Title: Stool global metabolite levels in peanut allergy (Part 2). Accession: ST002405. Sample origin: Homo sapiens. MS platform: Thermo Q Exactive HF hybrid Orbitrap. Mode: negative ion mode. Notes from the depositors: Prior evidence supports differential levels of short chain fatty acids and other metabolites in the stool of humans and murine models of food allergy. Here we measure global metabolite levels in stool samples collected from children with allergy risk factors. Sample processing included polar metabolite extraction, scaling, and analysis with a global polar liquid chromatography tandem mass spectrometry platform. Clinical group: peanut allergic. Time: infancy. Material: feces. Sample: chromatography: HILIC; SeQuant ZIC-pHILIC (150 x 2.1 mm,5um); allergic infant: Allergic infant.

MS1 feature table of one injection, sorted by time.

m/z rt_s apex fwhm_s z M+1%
269.0879 809 6.1e4 13 - -
159.0294 809 5.1e4 9 - -
203.0672 809 4.9e4 12 - -
124.0397 809 4.7e4 24 - -
225.0611 810 2.7e5 15 1 4
219.0356 810 2.4e5 18 - -
245.0277 810 1.8e5 18 - -
141.0188 810 1.1e5 10 - -
178.4886 810 8.9e4 9 - -
179.6256 810 8.8e4 7 - -
143.0344 810 8.6e4 7 - -
219.0482 810 8.5e4 16 - -
117.0548 810 8.0e4 13 - -
289.0234 810 7.8e4 16 - -
239.0770 810 6.6e4 12 - -
325.1139 810 6.4e4 44 - -
139.0027 810 5.9e4 11 - -
99.0079 810 5.6e4 21 - -
279.0034 810 5.0e4 13 - -
367.1048 812 2.9e5 13 1 11
221.0598 812 2.3e5 15 1 5
240.0723 812 1.5e5 15 - -
91.0390 812 9.3e4 23 - -
366.1089 812 8.5e4 10 - -
283.0296 812 7.5e4 15 - -
171.1385 812 6.3e4 121 - -
131.0343 812 6.3e4 18 - -
175.0244 812 5.8e4 18 - -
115.0393 812 5.1e4 24 - -
129.0186 813 2.8e5 8 - -
111.0079 813 2.6e5 5 - -
163.0606 813 1.4e5 31 - -
308.0987 813 1.1e5 19 - -
217.1189 813 1.1e5 13 - -
274.1406 813 1.0e5 16 - -
245.1253 813 1.0e5 15 - -
243.0177 813 9.7e4 15 - -
571.1940 813 8.1e4 24 2 51
139.0032 813 7.9e4 13 - -
258.0288 813 6.7e4 22 - -
672.7339 813 6.7e4 10 - -
165.0399 813 6.5e4 21 - -
462.0927 813 6.2e4 20 - -
195.0503 813 5.9e4 19 - -
737.2471 813 5.7e4 26 - -
103.0391 813 5.7e4 21 - -
365.0720 813 5.6e4 15 - -
129.0550 813 5.2e4 28 - -
161.0089 813 5.1e4 5 - -
87.0078 815 2.6e5 23 - -
101.0234 815 1.6e5 26 - -
223.0455 815 1.1e5 22 - -
121.0286 815 1.0e5 13 1 9
115.0756 815 1.0e5 23 - -
162.0484 815 5.4e4 13 - -
123.9013 815 4.8e4 13 - -
134.0170 816 8.1e4 9 - -
91.0385 816 5.9e4 22 - -
89.0385 817 3.0e5 8 - -
295.0672 817 2.2e5 15 - -
244.1665 817 1.5e5 29 1 12
382.1354 817 1.3e5 51 - -
113.0236 817 1.2e5 19 - -
143.0343 817 6.3e4 12 - -
292.0497 817 6.2e4 14 - -
98.0238 817 4.9e4 14 - -
503.1619 819 3.3e5 51 1 21
336.0757 819 2.3e5 14 1 15
899.3061 819 1.4e5 22 2 66
230.0303 819 7.3e4 14 - -
89.0387 822 2.7e5 10 - -
179.0997 822 1.5e5 10 - -
89.0383 823 2.7e5 6 - -
114.0551 823 5.6e4 11 - -
129.0187 823 4.9e4 8 - -
134.9605 823 4.7e4 15 - -
317.1464 825 1.7e5 17 1 12
753.2417 825 7.5e4 18 1 32
357.0610 826 3.8e5 16 - -
101.0235 826 1.4e5 23 - -
102.0551 829 2.5e5 77 - -
114.0552 829 6.1e4 25 - -
95.9791 829 5.7e4 25 - -
89.0386 830 2.8e5 8 - -
89.0078 830 1.7e5 12 - -
633.2248 831 5.1e4 23 - -
91.0388 833 8.3e4 15 - -
89.0082 835 2.8e5 8 1 4
113.0234 835 7.8e4 5 - -
103.0391 836 5.8e4 27 - -
89.0387 838 2.9e5 6 1 4
404.1045 839 3.0e5 18 1 11
363.0908 839 2.0e5 15 1 12
131.0707 839 1.1e5 128 1 7
199.9690 839 5.6e4 14 - -
124.0397 839 5.2e4 13 - -
117.0549 839 4.8e4 13 - -
515.1257 840 3.0e5 26 1 20
241.0578 840 1.7e5 13 1 6
121.0287 840 1.3e5 40 - -
683.2256 840 5.9e4 11 1 29
89.0086 842 2.2e5 10 - -
754.7623 844 1.4e5 38 1 12
487.1671 844 1.1e5 17 - -
280.0497 844 7.8e4 22 1 13
91.0388 844 6.2e4 9 - -
649.2202 845 2.1e5 23 1 28
246.9917 845 1.2e5 17 - -
152.9857 845 8.5e4 13 - -
259.0223 845 5.1e4 21 - -
113.0236 847 8.6e4 14 - -
91.0275 847 7.0e4 111 - -
205.0350 848 2.8e5 15 - -
89.0080 848 2.7e5 7 - -
101.0234 848 1.1e5 13 - -
95.9791 848 6.1e4 63 - -
134.9605 848 5.4e4 12 - -
737.2465 849 5.3e4 16 1 33
71.0127 849 5.1e4 9 - -
113.0236 851 1.1e5 10 - -
89.0386 852 2.7e5 17 - -
203.0558 852 1.3e5 12 - -
348.1300 852 7.9e4 17 1 15
101.0598 852 6.1e4 31 - -
87.0078 853 1.5e5 22 - -
364.1248 853 9.1e4 28 1 21
154.0505 853 6.5e4 16 - -
712.2292 853 5.9e4 22 - -
149.0086 854 9.9e4 13 - -
203.1034 854 8.4e4 14 - -
114.0552 854 5.8e4 21 - -
117.0550 854 5.0e4 20 - -
89.0080 856 2.6e5 16 - -
134.9606 857 5.1e4 22 - -
229.0349 857 4.9e4 13 - -
89.0084 858 2.4e5 13 - -
89.0389 858 1.9e5 5 - -
289.0678 860 2.8e5 12 1 8
89.0391 860 1.3e5 8 - -
665.2148 860 5.0e4 35 1 34
115.0756 861 9.6e4 66 - -
307.1510 861 8.8e4 21 1 14
290.0878 861 6.6e4 13 1 13
893.3239 861 4.7e4 26 - -
89.0383 862 2.6e5 9 - -
250.0389 862 4.9e4 15 - -
89.0389 864 2.1e5 7 - -
74.9927 865 1.5e5 55 - -
755.2636 865 5.7e4 36 1 13
114.0552 866 5.7e4 7 - -
101.0597 866 5.3e4 15 - -
154.0140 867 1.3e5 13 - -
89.0084 869 2.5e5 4 - -
210.9914 870 2.4e5 15 1 4
322.0601 872 9.7e4 15 1 16
207.9916 873 7.0e4 13 - -
92.0205 873 6.7e4 90 - -
101.0598 873 5.4e4 15 - -
292.0498 873 5.3e4 11 1 7
205.0350 874 3.5e5 17 1 6
89.0388 874 2.4e5 12 1 4
111.0192 874 4.7e4 39 - -
936.3249 876 5.6e4 33 2 77
189.0877 877 4.7e4 14 - -
826.7883 878 7.2e4 20 2 59
89.0080 880 2.6e5 24 - -
103.0391 880 5.1e4 30 - -
113.0235 883 7.2e4 12 - -
663.1998 883 7.1e4 30 1 32
263.0408 883 4.7e4 17 - -
121.0287 885 1.5e5 45 1 7
98.0237 885 4.7e4 24 - -
101.0234 886 1.5e5 29 - -
246.0618 886 1.1e5 17 1 12
115.0755 886 9.4e4 26 - -
915.3013 887 3.0e5 23 - -
71.0127 887 6.6e4 24 - -
124.0397 889 6.5e4 28 - -
113.0235 890 1.0e5 7 - -
89.0385 891 2.7e5 8 - -
143.0343 891 1.3e5 33 - -
87.0441 891 1.1e5 103 - -
916.3022 891 9.3e4 26 - -
115.0393 891 5.5e4 44 - -
792.2781 891 5.4e4 30 1 43
97.0285 891 5.1e4 28 - -
874.2806 893 2.2e5 32 1 36
135.9828 893 1.6e5 11 - -
365.6242 893 1.4e5 23 2 44
267.9954 893 1.0e5 9 - -
364.1251 893 9.3e4 30 1 19
344.6191 893 9.0e4 22 2 35
852.7468 893 8.2e4 22 1 28
129.0185 893 6.3e4 10 - -
774.2673 893 5.4e4 24 1 34
184.0608 893 5.2e4 42 - -
732.2567 893 5.1e4 20 - -
278.0340 894 3.2e5 11 1 10
73.0284 894 2.3e5 109 - -
203.0192 894 7.8e4 9 - -
154.0504 894 6.8e4 33 - -
868.2943 894 6.7e4 20 1 34
209.0298 894 6.6e4 21 - -
351.0571 894 5.3e4 9 - -
89.0383 895 2.5e5 24 - -
96.9761 895 1.8e5 7 - -
96.9414 895 1.6e5 7 - -
101.0598 895 6.6e4 16 - -
851.8412 895 6.3e4 15 - -
131.0342 895 5.3e4 24 - -
95.9791 897 5.2e4 22 - -
124.0395 897 5.1e4 17 - -
901.2816 898 2.4e5 11 2 72
89.0084 898 2.2e5 5 - -
258.9918 898 1.5e5 18 - -
118.9409 898 1.0e5 17 - -
145.0500 898 9.0e4 82 - -
135.9828 898 8.9e4 8 - -
318.9972 898 6.4e4 8 - -
851.8631 898 5.7e4 17 1 36
101.0234 899 2.0e5 22 - -
232.0460 899 1.6e5 12 1 11
219.9918 899 1.2e5 13 - -
113.0235 899 9.8e4 17 - -
216.9808 899 8.5e4 18 - -
301.0235 899 7.2e4 12 - -
114.0552 899 7.1e4 50 - -
358.0447 899 5.5e4 14 - -
129.0185 901 1.5e5 8 - -
118.9412 901 9.2e4 12 - -
101.0598 901 8.1e4 19 - -
103.0391 901 5.5e4 24 - -
93.0002 902 5.9e4 92 - -
91.0278 902 4.7e4 8 - -
71.0127 903 7.6e4 33 - -
85.0283 905 1.2e5 23 - -
117.0549 905 5.9e4 23 - -
92.0206 905 5.4e4 22 - -
517.1411 905 4.7e4 27 - -
102.0551 906 1.3e5 31 - -
189.0406 906 5.3e4 11 - -
199.1699 906 4.9e4 91 - -
129.0185 907 3.6e5 10 1 6
91.0389 907 7.8e4 78 - -
190.3941 907 7.1e4 7 - -
191.6475 907 7.0e4 7 - -
189.0400 907 6.4e4 19 - -
114.9952 911 1.0e5 11 - -
95.0051 911 9.1e4 15 - -
74.9926 912 2.0e5 19 1 13
527.1859 912 1.4e5 30 2 43
134.9605 912 7.7e4 50 - -
89.0382 913 2.3e5 5 - -
255.0180 913 1.4e5 15 - -
143.0344 913 9.4e4 31 - -
115.0392 913 5.8e4 23 - -
124.0396 913 5.2e4 9 - -
89.0079 914 2.5e5 8 - -
932.2548 914 7.9e4 19 1 38
191.0679 916 3.6e5 8 1 11
103.0392 916 5.5e4 11 - -
998.3551 917 2.6e5 25 1 39
213.0008 917 7.6e4 18 - -
95.9791 917 6.0e4 12 - -
498.6748 917 4.9e4 23 2 52
175.0649 918 3.7e5 6 1 10
87.0077 918 2.8e5 32 - -
89.0380 920 1.7e5 5 - -
115.0756 920 1.2e5 24 - -
166.0538 920 8.1e4 29 - -
131.0341 921 1.2e5 17 - -
114.0552 921 6.7e4 10 - -
129.0549 921 5.4e4 32 - -
117.0549 922 5.1e4 19 - -
197.0060 924 9.6e4 15 - -
91.0276 924 5.8e4 17 - -
111.0191 924 5.3e4 27 - -
159.0657 925 1.0e5 50 - -
113.0234 925 9.1e4 21 - -
133.0135 925 7.7e4 18 - -
166.9568 926 4.9e4 18 - -
89.0386 928 2.6e5 14 - -
174.9838 928 2.3e5 5 - -
101.0598 928 6.2e4 23 - -
129.0549 928 5.4e4 10 - -
102.0551 929 1.0e5 66 - -
131.0706 929 9.9e4 111 - -
166.0538 930 7.3e4 24 - -
114.0552 930 5.3e4 23 - -
133.0135 932 6.1e4 19 - -
75.0076 932 5.4e4 155 - -
95.9791 933 5.2e4 23 - -
89.0386 934 2.3e5 6 - -
121.0287 934 1.4e5 86 1 9
248.0410 934 7.8e4 12 - -
166.9570 934 5.1e4 12 - -
156.9425 934 5.0e4 36 - -
91.0388 936 6.8e4 11 - -
129.0549 939 5.5e4 19 - -
88.0394 940 3.8e5 249 1 1
709.7518 940 7.4e4 26 1 23
124.0397 940 5.8e4 40 - -
608.2120 941 2.5e5 27 2 50
89.0083 943 3.0e5 31 - -
115.0755 943 9.6e4 25 - -
91.0388 944 7.8e4 8 - -
89.0382 945 2.1e5 10 - -
113.0235 945 5.7e4 22 - -
89.0387 946 2.3e5 5 - -
95.9791 946 6.2e4 40 - -
600.2150 948 6.8e4 36 1 24
131.0341 948 4.8e4 15 - -
89.0383 949 2.3e5 12 - -
89.0080 949 2.1e5 5 - -
101.0234 949 1.4e5 73 - -
87.0441 949 1.3e5 110 1 4
171.1385 951 6.6e4 63 - -
89.0387 953 2.3e5 6 - -
89.0086 953 1.8e5 5 - -
145.0500 953 7.1e4 65 - -
190.9729 953 6.3e4 11 - -
692.2311 954 6.0e4 24 2 67
89.0080 956 2.3e5 6 - -
116.0708 956 1.7e5 236 - -
166.0537 956 6.3e4 17 - -
114.0551 956 5.0e4 20 - -
143.0343 957 4.8e4 30 - -
89.0083 958 2.2e5 4 - -
783.2820 960 6.0e4 30 2 51
113.0235 960 5.4e4 21 - -
101.0599 961 5.8e4 12 1 5
89.0079 962 2.1e5 8 - -
124.0397 962 4.8e4 28 - -
249.0250 963 3.5e5 13 1 6
133.0135 963 1.3e5 21 - -
89.0384 965 2.2e5 5 - -
782.7804 965 8.1e4 28 1 38
89.0082 967 1.8e5 9 - -
101.0598 967 7.9e4 42 - -
89.0082 970 2.3e5 5 - -
129.0186 971 8.1e4 7 - -
91.0388 971 7.0e4 9 - -
71.0127 971 5.0e4 49 - -
143.1071 973 2.0e5 308 - -
115.0756 973 1.3e5 51 1 6
244.9969 973 5.8e4 15 - -
89.0085 974 1.9e5 7 - -
89.0384 975 2.2e5 7 - -
173.0087 976 1.7e5 14 - -
134.9604 976 6.6e4 45 - -
171.1384 976 6.0e4 59 - -
101.0598 978 6.1e4 8 - -
129.0186 979 1.3e5 11 1 5
85.0284 980 5.6e4 73 - -
89.0385 981 2.3e5 11 1 4
237.0071 981 6.8e4 13 - -
166.0537 983 6.8e4 45 - -
89.0086 984 1.7e5 9 - -
863.8065 985 3.4e5 24 2 79
101.0598 985 5.4e4 10 - -
369.0282 987 6.1e4 47 - -
89.0080 988 2.2e5 6 1 3
201.1351 989 7.1e4 22 - -
156.9425 989 6.8e4 23 - -
122.9667 989 5.6e4 15 - -
89.0384 992 2.2e5 9 - -
469.2037 992 5.6e4 33 1 21
101.0598 992 5.2e4 11 - -
87.0078 993 1.5e5 70 - -
93.0003 993 5.3e4 125 - -
89.0085 994 2.1e5 4 - -
140.9649 995 4.9e4 29 - -
89.0387 997 2.0e5 6 - -
102.0550 997 8.2e4 15 - -
89.0386 1001 2.2e5 9 - -
101.0598 1002 6.2e4 21 - -
936.8346 1007 9.8e4 27 2 88
89.0389 1008 2.0e5 10 - -
140.9649 1008 5.7e4 8 1 13
89.0386 1011 2.1e5 9 - -
122.9668 1011 6.5e4 23 - -
89.0081 1012 2.3e5 7 - -
102.0550 1012 6.5e4 12 - -
145.0500 1014 6.4e4 14 - -
93.0003 1014 4.9e4 25 - -
73.0284 1015 2.3e5 141 - -
89.0390 1015 1.6e5 7 - -
134.9604 1015 6.9e4 29 - -
156.9425 1018 1.1e5 30 - -
743.1557 1018 5.8e4 21 1 28
74.9927 1019 2.4e5 103 1 8
89.0087 1019 1.3e5 8 - -
291.0180 1019 1.2e5 17 1 12
122.9668 1020 8.4e4 8 - -
89.0384 1022 2.0e5 9 - -
89.0080 1023 2.1e5 8 - -
102.0550 1023 6.4e4 12 - -
74.9927 1027 2.5e5 36 - -
89.0385 1027 2.1e5 8 - -
91.0388 1028 7.5e4 48 - -
